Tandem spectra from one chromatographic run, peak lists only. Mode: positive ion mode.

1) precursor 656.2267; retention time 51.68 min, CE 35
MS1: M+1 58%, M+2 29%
191.005, 4
207.125, 13
223.121, 24
267.160, 9
281.114, 4
296.966, 6
355.100, 51
356.094, 7
370.936, 100
371.984, 12
388.671, 2
429.025, 9
444.943, 39
446.082, 4
573.452, 3
590.875, 3
591.487, 4
592.132, 4
592.858, 20
593.949, 2
609.440, 4
610.383, 3

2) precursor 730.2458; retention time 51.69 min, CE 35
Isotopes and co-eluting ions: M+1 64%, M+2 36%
207.025, 4
223.058, 15
251.184, 3
265.116, 3
267.147, 12
281.173, 19
297.049, 10
341.170, 27
355.171, 30
371.025, 51
429.031, 100
444.975, 66
503.241, 10
518.693, 8
649.237, 3
650.513, 3
665.659, 4
666.527, 20
683.687, 4
684.455, 6
685.340, 4
711.657, 3

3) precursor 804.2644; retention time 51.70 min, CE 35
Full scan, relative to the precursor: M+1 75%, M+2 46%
249.037, 14
250.950, 8
265.160, 6
267.048, 19
281.203, 100
297.029, 11
325.153, 7
341.187, 26
355.110, 27
358.836, 4
371.009, 42
415.152, 3
429.069, 60
444.929, 37
502.469, 19
503.100, 71
518.684, 12
740.157, 31
740.884, 12
757.607, 6
785.208, 4
786.325, 3

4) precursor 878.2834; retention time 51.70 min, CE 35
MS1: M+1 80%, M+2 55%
249.126, 3
251.010, 4
265.150, 7
267.091, 19
281.204, 34
297.034, 4
324.870, 7
341.087, 10
355.129, 100
358.650, 3
371.142, 20
429.120, 21
445.044, 22
462.771, 3
502.985, 11
518.616, 4
576.351, 3
576.958, 6
592.470, 7
814.411, 31
832.298, 3
859.907, 4

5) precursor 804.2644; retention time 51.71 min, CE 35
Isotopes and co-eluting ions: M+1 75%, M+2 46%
249.095, 8
267.091, 9
268.041, 8
281.066, 100
282.204, 58
296.947, 18
341.037, 25
342.077, 15
355.066, 29
356.110, 27
371.011, 40
372.113, 44
429.061, 47
430.128, 44
445.070, 23
446.014, 21
502.972, 46
504.021, 60
518.955, 17
519.789, 17
675.267, 9
741.409, 68

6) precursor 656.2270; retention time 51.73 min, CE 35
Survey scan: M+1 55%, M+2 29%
191.057, 3
207.104, 12
223.156, 26
267.130, 9
281.116, 6
296.953, 7
355.061, 52
356.174, 6
370.973, 100
371.920, 10
428.996, 6
444.891, 45
446.044, 4
573.411, 2
575.464, 2
576.776, 2
591.315, 8
592.359, 12
593.075, 15
609.321, 5
610.394, 4
637.429, 2

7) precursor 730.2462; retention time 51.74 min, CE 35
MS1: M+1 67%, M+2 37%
207.103, 7
223.103, 10
249.191, 3
250.989, 4
265.165, 3
267.126, 14
281.230, 16
297.164, 11
341.109, 21
355.134, 30
358.820, 4
371.106, 46
429.081, 100
444.310, 7
445.061, 74
503.140, 9
518.728, 6
650.498, 3
665.892, 6
666.560, 16
684.301, 7
685.224, 9

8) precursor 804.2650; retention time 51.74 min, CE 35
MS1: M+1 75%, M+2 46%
249.047, 14
251.074, 6
265.156, 8
267.059, 8
281.070, 100
285.003, 4
297.004, 16
298.878, 5
324.987, 8
341.079, 28
355.045, 42
370.931, 41
429.018, 49
444.809, 37
502.975, 76
518.861, 13
673.260, 4
739.660, 7
740.488, 32
741.531, 6
785.773, 7
786.835, 6

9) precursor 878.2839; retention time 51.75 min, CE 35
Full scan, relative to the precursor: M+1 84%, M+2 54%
250.936, 4
267.068, 20
280.980, 34
325.062, 9
341.048, 20
355.134, 100
369.181, 4
371.006, 22
415.031, 4
428.885, 27
444.870, 35
502.802, 41
518.882, 10
526.945, 5
576.580, 7
623.702, 3
674.307, 3
797.920, 5
813.737, 17
814.526, 46
832.028, 9
860.336, 4

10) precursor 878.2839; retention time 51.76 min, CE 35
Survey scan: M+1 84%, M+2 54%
265.153, 8
267.203, 21
281.069, 27
282.198, 11
325.162, 12
341.109, 23
355.035, 100
356.101, 22
371.073, 23
428.929, 16
444.911, 26
446.017, 11
502.984, 30
504.009, 8
518.669, 8
769.354, 7
797.560, 13
814.219, 32
815.140, 41
815.990, 14
833.322, 8
860.656, 7

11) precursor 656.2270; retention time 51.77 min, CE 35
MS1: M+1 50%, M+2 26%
191.024, 3
207.087, 14
223.111, 26
267.192, 9
281.106, 4
297.195, 5
355.074, 51
356.128, 7
370.968, 100
371.933, 9
388.994, 2
429.034, 7
444.941, 41
445.965, 5
573.402, 4
575.376, 2
590.816, 2
591.564, 7
592.741, 19
609.211, 5
610.251, 3
611.206, 2

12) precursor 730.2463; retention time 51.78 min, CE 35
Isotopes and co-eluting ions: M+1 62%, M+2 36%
207.054, 3
223.186, 8
249.113, 3
251.051, 4
265.167, 4
267.046, 10
281.169, 17
297.083, 10
341.155, 23
355.118, 33
371.003, 43
429.003, 100
444.875, 65
503.155, 11
518.821, 5
666.029, 17
666.717, 12
667.547, 3
683.629, 5
684.425, 6
685.281, 5
711.481, 5

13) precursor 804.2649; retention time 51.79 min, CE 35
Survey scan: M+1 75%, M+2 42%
249.177, 5
251.052, 7
265.146, 8
267.030, 8
281.056, 100
297.111, 19
298.719, 5
325.108, 11
341.158, 24
355.113, 24
371.017, 38
429.125, 62
445.013, 28
502.437, 9
503.058, 62
518.811, 14
722.740, 4
739.432, 8
740.596, 41
743.647, 4
757.868, 4
786.291, 4

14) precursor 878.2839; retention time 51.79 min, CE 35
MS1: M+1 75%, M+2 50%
249.114, 4
265.271, 5
267.204, 14
281.078, 34
285.264, 3
297.368, 4
325.008, 11
341.012, 19
355.056, 100
371.016, 33
415.087, 4
429.142, 28
444.903, 32
461.407, 3
502.783, 15
503.523, 3
518.807, 9
560.124, 4
576.857, 4
660.565, 6
766.629, 3
814.437, 46

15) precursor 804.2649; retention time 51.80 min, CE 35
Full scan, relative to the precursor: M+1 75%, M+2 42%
250.149, 9
267.143, 21
281.121, 100
282.233, 38
297.098, 17
324.973, 10
326.102, 12
341.046, 21
342.051, 25
355.177, 34
356.159, 36
370.987, 33
372.044, 21
429.101, 30
430.048, 37
444.947, 30
446.125, 26
502.990, 56
503.961, 72
518.813, 24
740.934, 36
741.713, 39

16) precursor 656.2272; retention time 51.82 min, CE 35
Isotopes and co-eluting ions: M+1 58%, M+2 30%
190.986, 3
207.053, 14
223.084, 24
267.054, 8
281.136, 6
297.085, 5
355.072, 52
356.230, 6
370.941, 100
372.051, 9
388.882, 2
428.958, 8
430.055, 2
444.919, 40
446.021, 5
573.263, 3
591.323, 6
592.297, 8
593.000, 14
609.414, 6
610.345, 4
637.403, 3

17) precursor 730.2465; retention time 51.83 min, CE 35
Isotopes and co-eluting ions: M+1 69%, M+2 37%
207.107, 5
223.036, 9
249.084, 3
251.080, 2
267.084, 13
281.182, 20
297.073, 12
341.063, 25
355.052, 27
370.917, 51
429.097, 100
444.911, 77
503.187, 15
519.059, 4
648.036, 4
648.788, 2
665.786, 9
666.548, 20
683.961, 7
685.424, 4
711.229, 3
713.109, 3

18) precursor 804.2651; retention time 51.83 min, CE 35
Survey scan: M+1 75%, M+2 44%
249.049, 9
251.092, 7
265.166, 12
267.199, 20
281.142, 100
296.976, 18
298.823, 10
325.283, 6
341.051, 21
355.204, 40
371.008, 89
388.861, 8
429.084, 64
444.875, 45
502.837, 88
518.861, 12
739.733, 9
740.348, 25
740.951, 8
757.558, 5
767.650, 6
785.066, 5

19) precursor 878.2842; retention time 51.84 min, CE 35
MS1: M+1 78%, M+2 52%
250.991, 6
267.129, 15
281.242, 34
285.143, 6
298.706, 4
325.166, 11
341.067, 15
355.092, 100
358.673, 4
371.064, 29
398.402, 5
415.076, 4
429.139, 21
444.810, 24
503.017, 11
518.829, 7
576.777, 7
813.240, 5
814.348, 58
832.155, 10
859.559, 6
860.645, 5

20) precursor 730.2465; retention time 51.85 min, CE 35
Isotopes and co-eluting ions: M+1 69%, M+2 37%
207.146, 6
223.120, 12
265.091, 7
267.041, 13
281.141, 22
297.056, 15
341.110, 20
342.065, 6
355.067, 41
356.087, 9
370.890, 52
372.062, 10
429.029, 100
430.072, 26
444.921, 91
445.935, 15
503.138, 19
518.826, 6
649.268, 11
666.677, 35
667.610, 16
685.116, 12

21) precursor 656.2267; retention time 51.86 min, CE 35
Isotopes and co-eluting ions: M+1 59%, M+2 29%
191.192, 2
207.086, 12
223.046, 24
267.103, 9
281.191, 4
297.019, 5
341.071, 2
355.065, 48
356.206, 4
370.997, 100
372.048, 6
388.688, 3
428.944, 7
444.917, 40
445.930, 4
573.189, 3
591.323, 5
592.834, 22
609.341, 4
610.415, 2
637.316, 2
638.282, 2

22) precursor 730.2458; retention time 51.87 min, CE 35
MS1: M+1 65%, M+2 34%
207.109, 6
223.043, 12
249.114, 4
251.001, 4
265.099, 3
267.016, 14
281.114, 24
297.098, 14
341.046, 19
355.176, 29
370.958, 48
429.093, 100
444.953, 78
503.157, 11
518.999, 5
650.047, 5
666.297, 17
667.114, 10
683.649, 5
684.443, 4
685.294, 5
711.567, 5

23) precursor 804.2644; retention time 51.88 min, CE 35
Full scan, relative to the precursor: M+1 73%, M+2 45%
249.100, 9
251.061, 7
265.089, 8
267.144, 14
281.102, 100
297.062, 11
298.811, 11
325.191, 11
340.906, 33
355.166, 37
371.012, 49
388.905, 4
415.008, 8
429.011, 57
444.345, 12
445.096, 33
502.964, 74
518.683, 15
739.822, 6
740.592, 38
785.609, 13
786.407, 4

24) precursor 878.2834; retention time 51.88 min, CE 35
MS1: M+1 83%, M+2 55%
250.929, 3
266.980, 17
281.110, 29
297.101, 6
325.070, 8
341.204, 19
355.154, 100
358.851, 3
371.151, 31
429.045, 20
445.070, 24
473.569, 5
502.801, 23
518.823, 16
576.664, 8
797.297, 3
814.128, 33
814.862, 16
832.349, 6
841.613, 3
859.664, 5
860.912, 6

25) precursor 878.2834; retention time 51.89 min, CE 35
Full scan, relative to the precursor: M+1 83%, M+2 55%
266.982, 16
268.200, 5
281.092, 40
325.207, 7
341.070, 13
355.055, 100
356.135, 19
370.918, 26
371.950, 5
429.038, 24
445.010, 29
446.078, 12
502.229, 6
502.953, 31
503.904, 8
518.747, 6
576.851, 7
797.665, 5
813.326, 6
814.394, 34
815.156, 22
816.324, 5

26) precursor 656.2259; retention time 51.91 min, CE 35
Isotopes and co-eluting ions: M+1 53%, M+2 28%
191.104, 3
207.171, 13
223.054, 28
267.043, 10
281.111, 6
296.862, 6
355.102, 53
356.172, 6
370.917, 100
371.965, 9
388.705, 3
429.012, 5
444.909, 43
446.025, 4
575.220, 3
591.169, 7
592.007, 4
592.707, 20
593.638, 4
609.233, 5
610.143, 4
611.183, 3

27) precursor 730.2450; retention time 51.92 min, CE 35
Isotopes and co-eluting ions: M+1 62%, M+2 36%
207.061, 4
222.973, 11
249.051, 4
250.981, 4
267.080, 14
281.102, 23
296.915, 17
325.106, 4
340.968, 29
355.150, 30
370.976, 48
429.109, 100
444.933, 80
503.101, 7
518.730, 7
648.446, 5
649.429, 3
665.948, 3
666.596, 14
667.501, 2
684.222, 4
685.153, 3

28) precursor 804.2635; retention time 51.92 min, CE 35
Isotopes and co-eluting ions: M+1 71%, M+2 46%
249.041, 12
251.038, 7
265.248, 4
267.051, 14
281.180, 79
296.953, 11
298.774, 5
325.161, 9
341.125, 31
355.062, 27
370.872, 39
388.273, 3
415.201, 4
429.065, 56
444.938, 30
502.857, 100
518.817, 13
739.588, 8
740.518, 35
758.819, 3
785.442, 5
786.483, 5

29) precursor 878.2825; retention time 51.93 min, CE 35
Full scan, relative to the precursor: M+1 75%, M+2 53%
250.983, 6
265.222, 6
267.069, 22
269.104, 4
281.120, 38
325.094, 10
341.036, 20
355.070, 100
371.033, 37
415.183, 4
429.182, 17
444.963, 34
502.858, 29
518.767, 10
576.728, 7
796.283, 4
797.736, 8
813.796, 30
814.536, 43
831.295, 4
832.134, 9
860.175, 9

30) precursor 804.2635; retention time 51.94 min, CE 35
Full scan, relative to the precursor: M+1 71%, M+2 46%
265.073, 33
268.084, 15
281.041, 100
282.209, 71
297.031, 15
298.011, 15
341.236, 32
342.271, 17
355.047, 28
356.198, 23
371.020, 60
371.991, 33
429.021, 55
430.025, 47
444.917, 38
445.935, 28
502.880, 83
503.986, 55
519.912, 19
740.510, 18
741.511, 58
759.469, 19

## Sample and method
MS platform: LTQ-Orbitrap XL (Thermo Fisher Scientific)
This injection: a blank or control run
Dataset: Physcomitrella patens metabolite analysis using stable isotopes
